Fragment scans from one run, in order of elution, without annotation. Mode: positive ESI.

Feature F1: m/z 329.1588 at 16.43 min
MAIN PEAKS (above 25% of base peak): 187.118 269.160. OTHER PEAKS (below 25%): 311.226 273.116 268.312 252.989 250.984 227.217 207.037 213.076.

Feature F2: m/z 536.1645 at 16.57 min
MAIN PEAKS (above 25% of base peak): 299.061 281.051 149.045 415.036. OTHER PEAKS (below 25%): 344.976 359.028 167.055 221.084 223.063 341.017 239.094 326.965 225.042 147.065.

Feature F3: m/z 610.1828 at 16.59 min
MAIN PEAKS (above 25% of base peak): 355.069 285.009 221.084. OTHER PEAKS (below 25%): 299.061 149.045 239.094 281.050 400.984 415.035 418.994 344.976 167.055 266.998.

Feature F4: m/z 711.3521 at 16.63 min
MAIN PEAKS (above 25% of base peak): 693.593 694.597 651.427 653.459 599.525 679.523 692.792 613.587. OTHER PEAKS (below 25%): 635.549 617.452 371.227 385.313 598.615 675.307 652.355 650.161 585.610 608.570 612.707 523.495 655.359 496.400 624.517 647.453 565.501 579.495 623.718 660.034 327.397 654.312 337.205 671.296 609.408 424.505 323.188 665.577.

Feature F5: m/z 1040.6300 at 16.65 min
MAIN PEAKS (above 25% of base peak): 1023.639 919.615. OTHER PEAKS (below 25%): 477.288 329.260 521.380 979.734 251.181.

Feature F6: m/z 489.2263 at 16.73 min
MAIN PEAKS (above 25% of base peak): 377.289 383.183 369.219. OTHER PEAKS (below 25%): 293.117 471.391 229.096 105.051 335.344 472.402 265.121 119.055 233.084 247.134 209.225 378.104 474.479 207.120 417.392 470.443 203.109 223.203.

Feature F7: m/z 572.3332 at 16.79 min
MAIN PEAKS (above 25% of base peak): 183.962. OTHER PEAKS (below 25%): 555.421 554.457.

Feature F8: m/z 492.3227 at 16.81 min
MAIN PEAKS (above 25% of base peak): 380.274 379.268. OTHER PEAKS (below 25%): 445.364.

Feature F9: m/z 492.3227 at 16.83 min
MAIN PEAKS (above 25% of base peak): 380.346 379.370 475.395. OTHER PEAKS (below 25%): 474.512 483.852 445.452.

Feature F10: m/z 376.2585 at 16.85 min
MAIN PEAKS (above 25% of base peak): 358.293 293.187 359.204 302.275. OTHER PEAKS (below 25%): 341.264 332.343 209.136 357.345 292.340 313.127 317.280 299.209 123.138 303.299 254.301 275.237 316.322 320.335 256.241 345.383 318.357 319.253 340.270 236.287 195.100 344.298 151.161 249.968 331.302 291.161 333.172 135.079 231.144 330.297 270.002 265.166.

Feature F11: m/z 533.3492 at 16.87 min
MAIN PEAKS (above 25% of base peak): 516.427 515.416 435.288 475.355. OTHER PEAKS (below 25%): 487.361 421.482 477.355 473.343 420.373 457.401 392.282 501.347 497.466 474.464 524.385 525.208 255.227 514.303 403.228 194.974 489.399 379.393 390.380 461.543 488.570 446.389 383.209 479.493 345.166 363.348 428.339 459.369 445.436 452.537 451.382 490.879.

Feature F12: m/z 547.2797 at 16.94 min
MAIN PEAKS (above 25% of base peak): 461.382 103.039 349.258 133.086 165.091 121.064 435.318. OTHER PEAKS (below 25%): 292.234 291.231 277.215 209.117 393.320 247.204 177.112 166.094 134.089 248.208 147.080 233.190 122.068 104.042 147.065 404.235 278.219 210.120 90.063 235.114 474.388 434.371.

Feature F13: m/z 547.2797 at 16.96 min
MAIN PEAKS (above 25% of base peak): 529.382 530.408 461.438. OTHER PEAKS (below 25%): 435.354 417.234 349.266 418.261.

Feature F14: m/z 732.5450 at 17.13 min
MAIN PEAKS (above 25% of base peak): 133.086 184.073 177.112. OTHER PEAKS (below 25%): 117.091 131.070 97.101 111.117 175.096 99.117.

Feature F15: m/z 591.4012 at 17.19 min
MAIN PEAKS (above 25% of base peak): 584.017 534.396 255.203 575.439. OTHER PEAKS (below 25%): 574.479 533.400 549.247 256.249 480.508 536.227 557.439 465.134 420.813 479.421 499.408 398.925.

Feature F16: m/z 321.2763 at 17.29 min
MAIN PEAKS (above 25% of base peak): 209.183 303.282. OTHER PEAKS (below 25%): 263.246 265.196 151.163 149.105 304.151 219.225 181.212 275.307 191.142 123.149 237.158 260.966 195.157 251.195 137.083 163.163 205.258 165.149 183.236 179.158.

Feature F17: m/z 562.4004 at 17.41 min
MAIN PEAKS (above 25% of base peak): 544.464 545.368 255.224. OTHER PEAKS (below 25%): 527.356 504.434 530.487 450.357 502.307 475.349 543.406 476.409 421.208 517.573 503.475 526.409 488.400 532.584 513.404 451.799 550.783 489.457 516.543 553.396 457.430 546.185 433.307 485.180 256.146 227.099 357.233 506.328 439.293 405.497 449.265 486.382 404.249.

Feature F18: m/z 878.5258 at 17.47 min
MAIN PEAKS (above 25% of base peak): 843.482 271.025 861.625. OTHER PEAKS (below 25%): 385.071 499.138 693.549 746.861 860.688 840.177 229.161 457.341 839.493 801.599 740.012 842.241 687.178 846.587 571.276 607.792 301.176 844.549 865.065 608.521 612.795 739.355 862.322 841.063 688.385 791.608 645.928 817.670 343.270 269.834 498.122 803.250 517.468.

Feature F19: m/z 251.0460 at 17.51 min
MAIN PEAKS (above 25% of base peak): 233.162. OTHER PEAKS (below 25%): 123.022 215.155 232.194 205.135 195.091 191.151 135.152 167.098 149.166 151.113 209.101 234.024 109.149 163.171 175.079 137.076 193.165 177.125 180.213.

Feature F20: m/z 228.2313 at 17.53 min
MAIN PEAKS (above 25% of base peak): 211.190 210.201 193.158. OTHER PEAKS (below 25%): 175.186 182.234 166.192 170.181 169.166 200.223 193.951 134.116.

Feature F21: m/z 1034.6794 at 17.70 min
MAIN PEAKS (above 25% of base peak): 1017.798 255.212. OTHER PEAKS (below 25%): 1017.105 763.549 387.299 973.662.

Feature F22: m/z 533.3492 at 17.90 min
MAIN PEAKS (above 25% of base peak): 515.456 516.517 477.395 497.478. OTHER PEAKS (below 25%): 457.488 473.297 475.397 421.442 471.720 514.556 488.478 445.389 501.511 474.195 498.502 459.473 476.768 343.128 384.212 393.274 507.853 334.403 470.492 433.318 359.351 415.829 255.297 406.384 469.568 363.290 489.498 407.277 484.383 486.515 311.282 195.227.

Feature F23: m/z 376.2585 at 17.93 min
MAIN PEAKS (above 25% of base peak): 358.271 293.167 359.194. OTHER PEAKS (below 25%): 341.137 302.232 357.356 292.221 320.190 316.278 330.361 291.232 331.320 334.195 299.152 275.300 157.081 344.073 209.215 99.122 319.363 149.171 315.374 169.026 348.329 241.220 96.965 313.206 361.218 234.167 246.226 165.129.

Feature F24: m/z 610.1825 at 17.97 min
MAIN PEAKS (above 25% of base peak): 355.069 285.009 221.084 299.061. OTHER PEAKS (below 25%): 149.045 239.094 281.050 400.984 415.035 418.994 344.976 266.998 167.055 103.039 225.042.

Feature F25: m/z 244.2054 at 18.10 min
MAIN PEAKS (above 25% of base peak): 226.199 227.143. OTHER PEAKS (below 25%): 209.163 167.176 208.193 198.118.

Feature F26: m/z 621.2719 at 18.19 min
MAIN PEAKS (above 25% of base peak): 565.210 621.272. OTHER PEAKS (below 25%): 509.148 433.117 377.054.

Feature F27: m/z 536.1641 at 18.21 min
MAIN PEAKS (above 25% of base peak): 299.061 149.044 281.050 344.975. OTHER PEAKS (below 25%): 415.035 167.055 359.027 221.084 223.063 326.965 225.042 341.017 239.094 184.073 147.065 417.857.

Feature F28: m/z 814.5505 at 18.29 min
MAIN PEAKS (above 25% of base peak): 797.591 255.255. OTHER PEAKS (below 25%): 703.405 629.616.

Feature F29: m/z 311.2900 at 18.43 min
MAIN PEAKS (above 25% of base peak): 151.144 275.301 109.101 293.289 165.186 123.115 191.187. OTHER PEAKS (below 25%): 233.245 137.127 179.147 95.132 127.103 205.209 125.129 149.172 177.229 249.291 97.109 193.177 81.060 169.189 219.220 251.313 267.308 167.123 163.134 153.175.

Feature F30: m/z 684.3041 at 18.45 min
MAIN PEAKS (above 25% of base peak): 359.028 355.069 341.017 221.084 225.042 149.045 171.138 429.088. OTHER PEAKS (below 25%): 239.094 285.009 299.061 400.984 281.050 184.073 167.055 418.995 223.063 475.001.

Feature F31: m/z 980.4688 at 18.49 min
MAIN PEAKS (above 25% of base peak): 493.405 777.521 795.499 511.262. OTHER PEAKS (below 25%): 227.061 963.559 961.807 942.273 962.794 737.464 945.655 922.460 842.416 494.372 903.807 772.427 800.697 920.643 944.626.

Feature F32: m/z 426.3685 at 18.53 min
MAIN PEAKS (above 25% of base peak): 409.375 408.336 326.680. OTHER PEAKS (below 25%): 417.888 366.303 368.377 394.466 327.369 352.406 367.379 390.396 370.311 391.305 363.340 381.312 270.178 407.412 325.364 314.250 365.338 304.199 384.465 296.325 212.267 328.289.

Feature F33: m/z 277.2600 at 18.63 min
MAIN PEAKS (above 25% of base peak): 259.241. OTHER PEAKS (below 25%): 146.168 221.230 231.259 203.180 151.109 123.066 149.029 161.163 235.164 109.071 137.101 193.116 260.082 165.125 132.085 217.234 179.136 219.228 233.236 207.229 95.065 249.213 181.155 241.228 135.140 163.140 191.212 167.174 175.124 177.199 201.193 220.182 155.140 189.178.

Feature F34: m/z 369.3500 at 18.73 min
MAIN PEAKS (above 25% of base peak): 351.298 309.360 327.210. OTHER PEAKS (below 25%): 352.298 313.252 197.137 281.255 333.377 323.383 311.289 247.116 354.345 213.266 341.351 228.180 325.302 183.194 291.336 138.155 225.223 337.340 169.220 295.234 297.333 285.341 149.090 334.350 140.135 267.238 195.216 310.378 211.189 253.267 239.252 328.164 243.171.

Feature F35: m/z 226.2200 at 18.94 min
MAIN PEAKS (above 25% of base peak): 167.174 208.151 166.169 100.135 209.177. OTHER PEAKS (below 25%): 141.172 168.179 123.163 184.220 180.220 122.134 194.231 169.163 182.224 138.146 209.920.

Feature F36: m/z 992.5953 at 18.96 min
MAIN PEAKS (above 25% of base peak): 497.455 496.453 957.592 271.224 385.327 974.706 600.644. OTHER PEAKS (below 25%): 599.693 932.944 270.227 685.613 457.246 498.320 479.349 478.452 915.677 510.436 975.861 956.639 499.528 229.127 856.015 623.568 710.426 907.163 727.455 511.600 615.430 905.267 762.605 880.664 831.638 851.874 403.374 729.723 289.238.

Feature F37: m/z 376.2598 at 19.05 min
MAIN PEAKS (above 25% of base peak): 358.319 293.199 359.218. OTHER PEAKS (below 25%): 302.175 348.391 341.332 357.300 316.303 319.383 331.223 330.237 344.245 332.413 317.380 334.288 299.208 276.220 99.105 306.320 254.241 340.418 318.343 209.200 303.281 149.128 278.314 205.219 260.290 290.316 320.284 157.054 123.029 342.220.

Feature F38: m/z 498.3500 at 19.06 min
MAIN PEAKS (above 25% of base peak): 184.073 104.107 185.077 186.077. OTHER PEAKS (below 25%): 442.219 105.110 480.333 441.215 315.278.

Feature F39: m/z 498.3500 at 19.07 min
MAIN PEAKS (above 25% of base peak): 480.383 479.403 184.019. OTHER PEAKS (below 25%): 185.019 104.078 441.250 186.018 478.394.

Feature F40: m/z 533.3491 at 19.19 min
MAIN PEAKS (above 25% of base peak): 392.312 515.434 516.392 524.854 475.350 473.444. OTHER PEAKS (below 25%): 514.595 421.343 391.332 420.379 477.323 497.416 393.428 501.484 269.267 255.226 471.363 293.229 489.419 474.423 377.439 445.274 403.387 379.405 349.212 443.118 439.376 523.990 460.507 491.415 335.252 457.413 375.317 459.332 472.419 486.765.

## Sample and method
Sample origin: Homo sapiens
Acquired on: LTQ Orbitrap Velos
Treatment: mock infection (control)
Time: 48 h
Material: primary lung fibroblasts
Method: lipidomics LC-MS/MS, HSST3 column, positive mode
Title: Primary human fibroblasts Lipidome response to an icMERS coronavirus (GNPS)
